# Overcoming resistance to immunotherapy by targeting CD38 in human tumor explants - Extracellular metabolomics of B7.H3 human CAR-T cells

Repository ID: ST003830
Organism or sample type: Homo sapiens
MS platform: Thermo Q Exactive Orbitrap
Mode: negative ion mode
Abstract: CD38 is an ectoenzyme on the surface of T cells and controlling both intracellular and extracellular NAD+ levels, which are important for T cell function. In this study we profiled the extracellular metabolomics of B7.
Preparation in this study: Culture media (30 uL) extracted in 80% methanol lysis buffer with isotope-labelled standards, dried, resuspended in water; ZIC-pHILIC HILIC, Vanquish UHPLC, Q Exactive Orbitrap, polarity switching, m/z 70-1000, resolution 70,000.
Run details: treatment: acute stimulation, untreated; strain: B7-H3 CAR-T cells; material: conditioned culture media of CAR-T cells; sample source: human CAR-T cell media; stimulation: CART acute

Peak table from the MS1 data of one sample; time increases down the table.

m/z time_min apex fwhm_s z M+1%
277.056 12.49 4.0e5 15 - -
365.035 12.49 3.2e5 13 - -
335.062 12.49 2.5e5 45 - -
171.075 12.49 2.2e5 14 - -
305.047 12.52 4.6e5 19 - -
251.041 12.52 2.2e5 18 - -
380.052 12.54 1.3e6 20 - -
103.003 12.54 7.2e5 14 - -
362.041 12.56 9.9e5 29 - -
261.025 12.56 5.7e5 15 1 10
285.154 12.56 4.8e5 15 - -
317.062 12.60 7.9e5 13 1 12
351.037 12.66 4.9e5 19 1 12
372.971 12.68 6.3e5 28 1 15
311.001 12.68 3.2e5 11 - -
129.019 12.78 2.1e6 26 - -
319.030 12.78 1.4e6 13 1 12
113.024 12.78 1.2e6 25 - -
130.087 12.78 1.1e6 35 - -
208.934 12.78 1.1e6 37 - -
336.898 12.78 4.8e5 48 - -
313.004 12.78 4.4e5 41 - -
210.931 12.78 4.4e5 37 - -
252.924 12.78 2.7e5 19 - -
320.895 12.78 2.2e5 57 - -
333.046 12.80 5.1e5 25 - -
174.947 12.80 4.0e5 48 - -
154.965 12.80 2.4e5 13 - -
159.114 12.82 6.1e5 17 1 9
286.911 12.82 3.7e5 22 - -
259.045 12.86 5.6e5 15 - -
281.052 12.86 3.1e5 11 - -
390.981 12.86 3.1e5 30 - -
307.064 12.92 2.3e5 13 - -
147.030 12.94 2.2e6 18 1 6
426.057 12.96 6.6e5 15 - -
162.960 12.96 3.0e5 78 - -
141.019 12.98 2.3e5 99 - -
397.043 13.02 1.7e6 23 1 15
379.032 13.02 1.6e6 19 1 15
